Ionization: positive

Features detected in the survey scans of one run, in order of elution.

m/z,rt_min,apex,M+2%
707.493,17.62,9.1e1,-
731.565,17.62,6.7e1,-
426.370,17.62,5.2e1,-
716.696,17.62,4.9e1,-
674.633,17.63,1.1e2,-
217.102,17.63,1.0e2,-
669.555,17.63,9.5e1,-
511.386,17.63,7.3e1,-
742.611,17.63,6.9e1,-
640.535,17.64,1.4e2,-
518.440,17.64,1.4e2,-
551.512,17.64,1.3e2,-
703.543,17.64,1.1e2,-
489.330,17.64,9.5e1,-
593.468,17.64,7.9e1,-
663.463,17.64,7.5e1,-
621.414,17.64,6.4e1,-
747.562,17.64,6.4e1,-
358.256,17.64,5.1e1,-
547.473,17.65,1.5e2,-
637.538,17.65,1.0e2,-
754.618,17.65,7.6e1,-
723.615,17.65,6.4e1,-
577.522,17.66,1.3e2,-
661.617,17.66,1.0e2,-
717.558,17.66,8.3e1,-
772.237,17.66,6.7e1,-
358.264,17.66,4.9e1,-
494.443,17.66,1.4e2,-
712.606,17.66,1.3e2,-
483.373,17.66,1.1e2,-
691.524,17.66,7.4e1,-
456.434,17.66,5.8e1,-
790.241,17.67,1.4e2,59
660.624,17.67,1.3e2,-
593.569,17.67,1.0e2,-
472.359,17.67,5.2e1,-
684.580,17.68,1.4e2,-
452.391,17.68,1.3e2,-
540.443,17.68,1.2e2,-
672.526,17.68,1.1e2,-
516.422,17.68,1.0e2,-
711.596,17.68,8.9e1,-
678.667,17.68,8.7e1,-
630.475,17.68,8.5e1,-
692.684,17.68,8.2e1,-
500.398,17.68,7.9e1,-
745.585,17.68,7.7e1,-
432.333,17.68,6.2e1,-
665.664,17.68,5.9e1,-
774.223,17.68,5.6e1,-
368.299,17.68,5.5e1,-
706.536,17.68,4.9e1,-
565.516,17.69,1.5e2,-
627.518,17.69,1.4e2,-
366.315,17.69,1.4e2,-
554.552,17.69,1.2e2,-
471.363,17.69,1.1e2,-
502.410,17.69,1.0e2,-
474.380,17.69,9.6e1,-
486.389,17.69,9.0e1,-
696.587,17.69,8.7e1,-
725.617,17.69,7.3e1,-
436.375,17.69,6.4e1,-
599.501,17.70,1.5e2,-
644.588,17.70,1.2e2,-
488.394,17.70,1.0e2,-
462.380,17.70,9.9e1,-
719.556,17.70,6.9e1,-
649.465,17.70,6.2e1,-
635.606,17.71,1.1e2,-
476.397,17.71,1.1e2,-
581.573,17.71,1.0e2,-
705.522,17.71,9.6e1,-
498.492,17.71,7.8e1,-
381.319,17.71,7.0e1,-
790.599,17.71,6.3e1,-
772.605,17.71,5.9e1,-
413.371,17.71,4.9e1,-
662.636,17.72,1.5e2,-
540.534,17.72,1.3e2,-
670.577,17.72,1.3e2,-
395.330,17.72,1.3e2,-
639.522,17.72,1.1e2,-
671.569,17.72,1.0e2,-
511.396,17.72,9.8e1,-
690.670,17.72,9.7e1,-
354.282,17.72,5.7e1,-
558.474,17.72,1.5e2,-
544.459,17.72,1.4e2,-
582.575,17.72,1.4e2,-
650.639,17.72,1.3e2,-
466.409,17.72,1.3e2,-
511.484,17.72,1.2e2,-
397.341,17.72,1.2e2,-
405.310,17.72,1.2e2,-
676.659,17.72,1.1e2,-
668.573,17.72,1.0e2,-
497.459,17.72,1.0e2,-
652.659,17.72,8.8e1,-
442.411,17.72,4.9e1,-
647.559,17.73,1.5e2,-
433.344,17.73,1.5e2,-
512.408,17.73,1.5e2,-
554.545,17.73,1.4e2,-
492.428,17.73,1.4e2,-
624.628,17.73,1.3e2,-
654.573,17.73,1.1e2,-
512.497,17.73,9.6e1,-
391.290,17.73,9.5e1,-
448.362,17.73,8.5e1,-
313.227,17.73,8.4e1,-
322.288,17.73,6.7e1,-
689.527,17.73,6.7e1,-
367.309,17.73,6.3e1,-
637.646,17.73,6.0e1,-
718.702,17.73,5.5e1,-
437.373,17.74,1.5e2,-
429.311,17.74,1.4e2,-
478.415,17.74,1.4e2,-
553.437,17.74,1.3e2,-
582.585,17.74,1.3e2,-
595.481,17.74,1.1e2,-
547.387,17.74,1.1e2,-
217.103,17.74,1.0e2,-
497.378,17.74,9.4e1,-
713.595,17.74,8.7e1,-
717.548,17.74,8.2e1,-
313.233,17.74,8.1e1,-
420.338,17.74,7.6e1,-
733.558,17.74,7.3e1,-
427.386,17.74,7.1e1,-
385.337,17.74,6.0e1,-
739.621,17.74,5.0e1,-
349.286,17.74,4.6e1,-
443.326,17.75,1.4e2,-
642.549,17.75,1.4e2,-
659.526,17.75,1.4e2,-
423.351,17.75,1.4e2,-
629.530,17.75,1.4e2,-
464.399,17.75,1.3e2,-
619.570,17.75,1.3e2,-
435.359,17.75,1.2e2,-
638.649,17.75,1.0e2,-
746.574,17.75,1.0e2,-
579.449,17.75,9.6e1,-
623.617,17.75,9.2e1,-
678.680,17.75,7.1e1,-
610.179,17.75,6.5e1,-
195.121,17.75,4.9e1,-
648.632,17.76,1.5e2,-
541.433,17.76,1.5e2,-
658.507,17.76,1.4e2,-
530.444,17.76,1.3e2,-
504.425,17.76,1.2e2,-
457.343,17.76,1.1e2,-
687.587,17.76,9.9e1,-
740.635,17.76,9.4e1,-
415.303,17.76,9.3e1,-
595.591,17.76,9.0e1,-
760.212,17.76,6.2e1,-
541.540,17.76,5.7e1,-
523.845,17.76,4.9e1,-
761.579,17.76,4.8e1,-
641.539,17.77,1.4e2,-
555.458,17.77,1.4e2,-
424.357,17.77,1.3e2,-
613.511,17.77,1.3e2,-
652.645,17.77,1.3e2,-
480.428,17.77,1.2e2,-
415.295,17.77,1.1e2,-
511.480,17.77,1.0e2,-
669.575,17.77,9.6e1,-
651.651,17.77,7.3e1,-
749.566,17.77,6.4e1,-
322.292,17.77,6.2e1,-
760.579,17.77,5.7e1,-
368.294,17.77,5.7e1,-
409.343,17.77,1.4e2,-
516.429,17.77,1.3e2,-
393.310,17.77,1.2e2,-
653.541,17.77,1.2e2,-
611.511,17.77,1.1e2,-
596.486,17.77,1.0e2,-
697.582,17.77,9.7e1,-
413.366,17.77,6.9e1,-
583.584,17.77,6.5e1,-
418.315,17.77,4.3e1,-
546.480,17.78,1.5e2,-
702.542,17.78,1.4e2,-
431.328,17.78,1.4e2,-
215.122,17.78,5.8e1,-
411.353,17.79,1.1e2,-
380.319,17.79,9.6e1,-
525.850,17.79,8.8e1,-
504.828,17.80,7.3e1,-
134.955,17.82,1.1e2,-
410.767,17.83,7.4e1,-
482.818,17.83,6.0e1,-
183.960,17.84,1.1e2,-
